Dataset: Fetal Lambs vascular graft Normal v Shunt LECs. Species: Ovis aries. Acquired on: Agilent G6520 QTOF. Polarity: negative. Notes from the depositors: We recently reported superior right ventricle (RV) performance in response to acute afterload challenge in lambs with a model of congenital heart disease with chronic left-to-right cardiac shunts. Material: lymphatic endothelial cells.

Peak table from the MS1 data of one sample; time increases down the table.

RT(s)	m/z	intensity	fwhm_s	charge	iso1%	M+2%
568	1185.475	1.3e3	40	-	-	-
569	1173.154	2.6e3	70	1	109	-
569	1008.946	1.4e3	13	-	-	-
569	1122.178	1.3e3	50	-	-	-
569	1008.265	1.3e3	58	-	-	-
570	967.817	2.1e3	67	-	-	-
570	1005.990	1.4e3	7	-	-	-
570	1047.572	1.3e3	55	-	-	-
571	1114.199	3.5e3	115	-	-	-
571	821.410	3.4e3	99	-	-	-
571	1062.224	1.7e3	73	-	-	-
572	614.555	2.8e3	192	-	-	-
572	591.567	2.2e3	151	-	-	-
572	1106.200	2.2e3	96	-	-	-
572	1082.218	1.9e3	41	-	-	-
572	1121.184	1.6e3	102	-	-	-
572	1127.515	1.6e3	94	-	-	-
572	1069.553	1.5e3	72	-	-	-
572	1009.600	1.3e3	78	-	-	-
572	849.387	1.3e3	53	-	-	-
572	1070.220	1.3e3	116	-	-	-
573	1090.207	4.9e3	193	-	-	-
573	997.283	3.9e3	184	-	-	-
573	590.568	2.3e3	50	-	-	-
573	1105.534	2.0e3	57	-	-	-
573	1147.493	1.5e3	62	-	-	-
574	382.720	4.6e3	193	-	-	-
574	619.547	4.3e3	193	-	-	-
574	1146.834	1.9e3	102	-	-	-
574	131.046	1.3e3	22	-	-	-
574	388.825	1.3e3	9	-	-	-
575	1066.225	1.9e3	42	-	-	-
576	1064.223	1.5e3	68	-	-	-
576	196.875	1.3e3	40	-	-	-
577	1008.267	1.3e3	24	-	-	-
578	943.315	3.3e3	179	-	-	-
578	1091.205	2.2e3	184	-	-	-
578	1003.272	2.2e3	174	-	-	-
579	1056.238	4.2e3	133	-	-	-
579	1126.185	2.3e3	89	-	-	-
